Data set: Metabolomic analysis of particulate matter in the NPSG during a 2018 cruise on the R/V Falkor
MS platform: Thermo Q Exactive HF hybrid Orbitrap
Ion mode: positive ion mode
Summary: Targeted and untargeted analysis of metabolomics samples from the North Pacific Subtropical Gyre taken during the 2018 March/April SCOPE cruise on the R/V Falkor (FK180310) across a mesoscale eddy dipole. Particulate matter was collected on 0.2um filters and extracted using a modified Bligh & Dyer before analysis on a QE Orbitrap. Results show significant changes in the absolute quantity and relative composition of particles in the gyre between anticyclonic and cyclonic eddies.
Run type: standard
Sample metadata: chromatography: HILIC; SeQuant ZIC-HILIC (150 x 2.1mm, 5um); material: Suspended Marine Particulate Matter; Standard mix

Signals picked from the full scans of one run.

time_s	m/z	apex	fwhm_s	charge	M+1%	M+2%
530	313.143	4.7e4	18	-	-	-
530	312.910	4.2e4	13	-	-	-
530	151.148	4.2e4	7	-	-	-
530	310.988	4.2e4	7	-	-	-
531	97.040	4.8e4	9	-	-	-
531	148.087	4.1e4	12	-	-	-
531	408.223	3.6e4	15	-	-	-
531	229.016	3.2e4	7	-	-	-
532	139.050	3.2e4	10	-	-	-
533	200.994	8.1e4	11	-	-	-
533	173.081	4.7e4	21	-	-	-
533	233.981	4.4e4	9	-	-	-
533	195.974	3.7e4	14	-	-	-
533	202.108	3.2e4	5	-	-	-
533	183.033	9.3e4	45	-	-	-
533	161.014	4.1e4	5	-	-	-
534	346.223	4.7e4	16	-	-	-
534	202.040	4.7e4	16	-	-	-
534	74.033	4.6e4	12	-	-	-
534	138.055	4.1e4	8	-	-	-
534	129.066	3.9e4	20	-	-	-
536	354.940	8.2e4	20	-	-	-
536	100.040	6.7e4	110	-	-	-
536	231.123	4.3e4	12	-	-	-
536	302.196	3.6e4	9	-	-	-
536	130.098	3.6e4	5	-	-	-
537	126.078	4.5e4	9	-	-	-
537	222.149	3.8e4	7	-	-	-
538	103.039	7.4e4	14	-	-	-
538	85.029	4.1e4	8	-	-	-
539	136.022	4.5e4	18	-	-	-
539	127.112	3.7e4	6	-	-	-
539	240.986	3.3e4	9	-	-	-
540	277.199	4.5e4	21	-	-	-
540	145.979	3.9e4	7	-	-	-
542	187.144	5.8e4	76	-	-	-
542	502.915	4.5e4	27	-	-	-
542	96.045	4.0e4	10	-	-	-
542	199.993	3.5e4	7	-	-	-
542	165.128	3.4e4	4	-	-	-
542	95.546	1.1e5	35	-	-	-
542	178.123	6.3e4	115	-	-	-
542	256.264	4.5e4	6	-	-	-
542	199.133	4.3e4	9	-	-	-
543	103.051	1.0e5	18	-	-	-
543	99.041	6.2e4	32	-	-	-
543	166.082	6.0e4	102	-	-	-
543	144.113	4.8e4	7	-	-	-
543	280.002	4.5e4	13	-	-	-
543	257.102	4.2e4	6	-	-	-
543	316.175	3.6e4	7	-	-	-
544	259.008	7.1e4	135	-	-	-
544	444.867	6.2e4	15	-	-	-
544	149.060	4.4e4	19	-	-	-
544	108.081	4.1e4	4	-	-	-
544	269.175	4.0e4	20	-	-	-
544	65.012	4.0e4	11	-	-	-
544	503.912	3.9e4	11	-	-	-
544	196.097	3.7e4	10	-	-	-
545	328.978	5.0e4	14	-	-	-
546	858.117	8.3e4	40	-	-	-
546	370.991	5.2e4	19	-	-	-
546	278.211	4.9e4	20	-	-	-
546	226.034	4.5e4	71	-	-	-
547	60.082	9.6e4	14	-	-	-
547	227.309	6.6e4	58	-	-	-
547	455.962	6.1e4	12	-	-	-
547	153.102	5.2e4	10	-	-	-
547	151.148	4.7e4	17	-	-	-
547	177.127	4.7e4	8	-	-	-
548	130.098	1.0e5	7	-	-	-
548	116.118	9.9e4	62	-	-	-
548	247.167	9.2e4	9	-	-	-
548	80.980	9.1e4	7	-	-	-
548	332.207	7.4e4	17	-	-	-
548	153.077	7.3e4	36	-	-	-
548	157.170	7.3e4	129	-	-	-
548	114.103	7.3e4	10	-	-	-
548	183.160	7.1e4	57	-	-	-
548	128.082	7.0e4	8	-	-	-
548	154.098	7.0e4	20	-	-	-
548	152.047	6.9e4	11	-	-	-
548	311.185	6.7e4	11	-	-	-
548	84.045	6.5e4	8	-	-	-
548	135.067	6.0e4	10	-	-	-
548	129.066	6.0e4	10	-	-	-
548	139.087	6.0e4	39	-	-	-
548	241.004	5.7e4	11	-	-	-
548	138.102	5.6e4	4	-	-	-
548	223.133	5.2e4	18	-	-	-
548	97.040	5.2e4	13	-	-	-
548	88.051	5.0e4	16	-	-	-
548	244.118	4.9e4	10	-	-	-
548	210.113	4.9e4	30	-	-	-
548	172.181	4.7e4	9	-	-	-
548	102.128	4.4e4	11	-	-	-
548	96.081	4.3e4	9	-	-	-
548	148.097	4.2e4	16	-	-	-
549	197.154	5.7e4	76	-	-	-
549	336.326	5.2e4	34	-	-	-
549	127.050	5.2e4	43	-	-	-
549	192.138	4.3e4	17	-	-	-
549	249.185	4.3e4	8	-	-	-
549	117.102	4.1e4	35	-	-	-
549	183.994	3.8e4	11	-	-	-
550	211.097	5.6e4	30	-	-	-
550	246.134	4.9e4	11	-	-	-
550	242.139	4.7e4	31	-	-	-
552	227.312	4.7e4	6	-	-	-
552	280.999	3.8e4	12	-	-	-
552	287.149	3.7e4	6	-	-	-
552	847.119	5.0e4	16	-	-	-
552	74.531	5.0e4	25	-	-	-
552	408.223	4.7e4	12	-	-	-
553	140.082	7.5e4	41	-	-	-
553	430.064	6.6e4	34	-	-	-
553	442.869	5.9e4	21	-	-	-
553	382.244	4.0e4	6	-	-	-
553	294.155	3.9e4	6	-	-	-
553	108.081	3.8e4	13	-	-	-
554	143.003	4.7e4	5	-	-	-
554	232.118	4.1e4	6	-	-	-
554	350.181	3.8e4	16	-	-	-
554	130.050	3.6e4	10	-	-	-
555	123.965	4.8e4	25	-	-	-
555	209.154	4.6e4	7	-	-	-
555	390.212	4.3e4	9	-	-	-
555	544.938	3.9e4	5	-	-	-
555	154.123	3.7e4	10	-	-	-
555	543.941	3.6e4	12	-	-	-
556	846.117	8.0e4	39	-	-	-
556	302.196	4.3e4	8	-	-	-
556	503.912	4.3e4	21	-	-	-
556	141.000	3.6e4	7	-	-	-
556	143.070	3.3e4	7	-	-	-
557	101.028	5.6e4	11	-	-	-
557	223.097	4.4e4	14	-	-	-
557	173.081	3.9e4	10	-	-	-
558	183.036	8.2e4	11	-	-	-
558	242.223	5.2e4	32	-	-	-
558	261.134	4.2e4	11	-	-	-
558	98.069	3.5e4	6	-	-	-
559	152.107	4.6e4	35	-	-	-
559	101.985	4.2e4	8	-	-	-
559	231.123	4.0e4	6	-	-	-
560	172.181	3.9e4	9	-	-	-
562	172.097	4.4e4	28	-	-	-
562	122.689	6.6e4	43	-	-	-
562	222.149	3.3e4	6	-	-	-
563	123.394	6.2e4	43	-	-	-
563	364.196	5.1e4	28	-	-	-
563	121.065	5.1e4	43	-	-	-
563	195.974	5.1e4	24	-	-	-
563	136.076	3.6e4	6	-	-	-
564	247.167	4.2e4	11	-	-	-
564	147.113	4.1e4	13	-	-	-
564	96.958	3.1e4	6	-	-	-
565	270.076	7.0e4	12	-	-	-
565	310.988	4.9e4	16	-	-	-
565	102.128	4.8e4	10	-	-	-
565	163.075	4.8e4	26	-	-	-
565	287.040	4.8e4	9	-	-	-
565	178.123	4.6e4	24	-	-	-
565	246.134	4.6e4	10	-	-	-
565	167.154	4.5e4	8	-	-	-
565	168.102	4.1e4	24	-	-	-
565	150.103	3.5e4	7	-	-	-
566	290.196	5.0e4	16	-	-	-
566	227.024	4.7e4	17	-	-	-
566	229.107	4.0e4	10	-	-	-
566	277.199	3.7e4	8	-	-	-
566	154.097	3.3e4	8	-	-	-
567	75.027	4.9e4	6	-	-	-
567	138.066	4.2e4	6	-	-	-
568	220.118	4.5e4	8	-	-	-
568	232.118	4.2e4	14	-	-	-
570	102.055	6.8e4	18	-	-	-
570	177.091	4.5e4	15	-	-	-
570	239.164	3.6e4	7	-	-	-
570	97.001	3.5e4	8	-	-	-
571	170.089	4.9e4	34	-	-	-
571	480.940	4.6e4	11	-	-	-
571	635.109	4.3e4	8	-	-	-
572	126.035	8.7e4	232	-	-	-
572	169.122	5.4e4	53	-	-	-
572	202.040	4.8e4	7	-	-	-
572	222.149	4.7e4	6	-	-	-
572	130.097	3.8e4	4	-	-	-
573	126.055	6.9e4	23	-	-	-
573	88.022	5.4e4	15	-	-	-
573	108.081	5.2e4	10	-	-	-
573	327.001	4.5e4	10	-	-	-
573	140.997	4.4e4	13	-	-	-
573	223.021	3.8e4	11	-	-	-
573	420.259	3.6e4	9	-	-	-
573	163.112	3.4e4	23	-	-	-
573	185.154	3.4e4	9	-	-	-
574	112.087	6.1e4	23	-	-	-
574	424.064	5.9e4	33	-	-	-
574	114.055	4.9e4	23	-	-	-
574	354.939	3.5e4	10	-	-	-
575	211.097	6.6e4	73	-	-	-
575	119.069	5.4e4	12	-	-	-
575	223.096	5.2e4	11	-	-	-
575	306.155	5.2e4	31	-	-	-
575	202.180	5.0e4	32	-	-	-
575	218.003	4.9e4	15	-	-	-
575	332.207	4.5e4	16	-	-	-
575	85.065	4.1e4	7	-	-	-
575	237.148	4.0e4	27	-	-	-
575	227.024	4.0e4	10	-	-	-
575	408.223	3.8e4	12	-	-	-
575	244.118	3.8e4	6	-	-	-
575	229.107	3.6e4	6	-	-	-
575	123.142	3.4e4	12	-	-	-
575	136.076	3.3e4	14	-	-	-
576	124.025	8.4e4	14	-	-	-
576	370.991	5.5e4	45	-	-	-
576	149.060	4.2e4	8	-	-	-
577	163.079	1.0e5	19	-	-	-
577	142.035	8.9e4	18	-	-	-
577	183.061	4.1e4	10	-	-	-
578	84.045	7.3e4	31	-	-	-
579	136.022	4.7e4	12	-	-	-
579	183.138	4.7e4	5	-	-	-
579	105.045	4.0e4	8	-	-	-
580	181.090	9.6e4	14	-	-	-
580	98.060	7.5e4	32	-	-	-
580	241.004	4.8e4	43	-	-	-
580	89.060	4.0e4	21	-	-	-
580	96.045	6.5e4	57	-	-	-
580	129.091	5.9e4	19	-	-	-
580	72.045	5.8e4	29	-	-	-
580	147.113	4.7e4	15	-	-	-
580	102.128	4.3e4	22	-	-	-
580	96.958	3.5e4	8	-	-	-
581	95.048	9.5e4	106	-	-	-
581	88.051	3.9e4	9	-	-	-
583	183.036	7.6e4	26	-	-	-
583	108.056	4.0e4	12	-	-	-
583	442.868	3.9e4	6	-	-	-
584	203.092	4.8e4	14	-	-	-
584	97.001	4.7e4	11	-	-	-
584	269.138	4.7e4	20	-	-	-
584	145.979	4.1e4	6	-	-	-
584	649.883	3.9e4	11	-	-	-
584	222.149	3.9e4	8	-	-	-
584	243.207	3.8e4	8	-	-	-
585	115.059	6.3e4	12	-	-	-
585	74.033	4.8e4	38	-	-	-
586	318.112	8.4e4	123	-	-	-
586	132.966	4.6e4	32	-	-	-
586	352.197	4.2e4	29	-	-	-
586	135.067	4.2e4	8	-	-	-
586	152.047	3.9e4	13	-	-	-
587	277.199	3.6e4	8	-	-	-
588	90.526	4.2e4	9	-	-	-
589	223.097	4.5e4	12	-	-	-
589	153.074	3.3e4	13	-	-	-
589	244.118	3.2e4	6	-	-	-
589	834.102	6.5e4	34	-	-	-
589	169.050	6.3e4	69	-	-	-
589	502.916	5.6e4	25	-	-	-
589	218.003	5.6e4	45	-	-	-
590	183.160	5.4e4	19	-	-	-
590	285.170	4.8e4	42	-	-	-
590	173.081	3.4e4	23	-	-	-
591	241.107	5.4e4	22	-	-	-
591	163.075	4.6e4	29	-	-	-
591	149.060	4.5e4	17	-	-	-
591	280.002	4.5e4	6	-	-	-
591	408.223	4.4e4	12	-	-	-
591	141.000	4.2e4	42	-	-	-
591	366.212	3.8e4	9	-	-	-
592	167.061	4.9e4	32	-	-	-
592	133.101	4.0e4	6	-	-	-
592	123.141	3.6e4	9	-	-	-
593	183.033	1.1e5	84	-	-	-
593	227.307	5.0e4	21	-	-	-
593	346.223	3.7e4	7	-	-	-
594	229.107	4.3e4	17	-	-	-
595	274.274	6.3e4	38	-	-	-
595	161.096	5.0e4	48	-	-	-
595	313.144	4.7e4	13	-	-	-
595	220.118	4.5e4	14	-	-	-
595	199.993	4.5e4	14	-	-	-
595	97.040	3.2e4	12	-	-	-
595	115.123	3.1e4	7	-	-	-
596	336.326	1.1e5	11	-	-	-
596	112.087	9.0e4	15	-	-	-
596	140.082	8.0e4	10	-	-	-
596	370.963	6.9e4	14	-	-	-
596	112.051	6.8e4	140	-	-	-
596	60.058	6.0e4	33	-	-	-
596	292.139	5.9e4	28	-	-	-
596	276.181	5.8e4	100	-	-	-
596	114.103	5.5e4	41	-	-	-
596	444.867	5.3e4	14	-	-	-
596	223.133	5.3e4	23	-	-	-
596	223.021	5.2e4	19	-	-	-
596	442.869	5.2e4	11	-	-	-
596	160.097	4.9e4	17	-	-	-
596	138.103	4.9e4	12	-	-	-
596	128.118	4.2e4	9	-	-	-
596	332.207	3.9e4	17	-	-	-
596	136.076	3.8e4	7	-	-	-
596	218.103	3.7e4	8	-	-	-
596	350.181	3.6e4	5	-	-	-
596	167.154	3.3e4	8	-	-	-
597	128.082	4.4e4	42	-	-	-
598	320.170	4.1e4	8	-	-	-
598	428.539	6.2e4	22	-	-	-
598	120.033	5.5e4	16	-	-	-
598	228.123	4.7e4	32	-	-	-
598	123.964	4.6e4	31	-	-	-
598	83.039	4.3e4	11	-	-	-
598	199.133	3.6e4	5	-	-	-
599	136.022	4.6e4	23	-	-	-
599	129.091	3.9e4	7	-	-	-
600	112.086	5.0e4	8	-	-	-
601	167.093	4.1e4	13	-	-	-
602	480.940	5.4e4	23	-	-	-
602	173.081	4.2e4	4	-	-	-
603	130.967	6.3e4	80	-	-	-
603	134.999	4.8e4	25	-	-	-
603	352.197	4.1e4	6	-	-	-
604	180.062	1.1e5	10	-	-	-
604	222.057	4.7e4	10	-	-	-
604	253.143	4.6e4	10	-	-	-
604	152.107	3.6e4	12	-	-	-
604	152.128	3.4e4	5	-	-	-
605	90.526	5.8e4	10	-	-	-
605	183.061	4.9e4	10	-	-	-
605	119.069	4.6e4	9	-	-	-
605	202.180	4.0e4	9	-	-	-
606	224.088	5.0e4	7	-	-	-
607	438.998	1.2e5	204	-	-	-
607	350.017	9.9e4	33	-	-	-
607	626.910	3.9e4	15	-	-	-
607	315.104	5.5e4	14	-	-	-
607	284.295	3.5e4	7	-	-	-
607	126.055	3.4e4	9	-	-	-
608	122.689	7.9e4	50	-	-	-
608	91.543	6.4e4	104	-	-	-
608	227.307	5.9e4	11	-	-	-
608	161.096	5.6e4	6	-	-	-
608	280.002	5.3e4	22	-	-	-
608	254.999	4.9e4	44	-	-	-
609	267.977	1.0e5	5	-	-	-
609	195.974	7.7e4	60	-	-	-
609	128.082	7.5e4	20	-	-	-
609	80.980	7.0e4	17	-	-	-
609	163.098	6.2e4	15	-	-	-
609	128.118	6.1e4	8	-	-	-
609	153.077	5.8e4	45	-	-	-
609	222.024	5.8e4	8	-	-	-
609	139.123	5.2e4	35	-	-	-
609	128.071	5.1e4	16	-	-	-
609	237.149	5.0e4	11	-	-	-
609	306.155	4.9e4	13	-	-	-
609	352.197	4.8e4	7	-	-	-
609	133.101	4.4e4	12	-	-	-
609	246.134	4.3e4	6	-	-	-
609	172.097	4.3e4	13	-	-	-
609	202.040	4.2e4	26	-	-	-
609	269.138	3.9e4	15	-	-	-
609	192.138	3.9e4	6	-	-	-
610	455.962	5.4e4	29	-	-	-
610	244.155	4.9e4	11	-	-	-
610	440.996	4.8e4	4	-	-	-
610	170.089	4.4e4	13	-	-	-
611	65.012	5.4e4	308	-	-	-
611	199.992	4.7e4	12	-	-	-
612	440.110	7.4e4	11	-	-	-
612	227.024	4.7e4	34	-	-	-
612	333.044	4.4e4	13	-	-	-
612	134.999	4.2e4	9	-	-	-
612	96.081	3.0e4	6	-	-	-
613	252.068	6.0e4	13	-	-	-
613	876.126	6.0e4	31	1	65	-
613	143.003	5.2e4	35	-	-	-
613	647.884	4.3e4	16	-	-	-
614	127.033	1.1e5	13	-	-	-
614	142.048	9.4e4	31	-	-	-
614	131.686	7.1e4	13	-	-	-
614	132.470	6.5e4	13	-	-	-
614	115.051	5.3e4	10	-	-	-
614	327.001	5.1e4	35	-	-	-
614	192.109	4.8e4	7	-	-	-
614	198.996	4.0e4	7	-	-	-
614	256.263	3.6e4	10	-	-	-
614	236.099	3.6e4	5	-	-	-
615	229.088	5.6e4	7	-	-	-
615	285.169	4.7e4	17	-	-	-
615	147.113	4.7e4	7	-	-	-
615	241.107	4.0e4	8	-	-	-
616	231.093	5.5e4	10	-	-	-
616	139.087	5.5e4	24	-	-	-
616	295.088	3.8e4	4	-	-	-
616	168.102	3.5e4	12	-	-	-
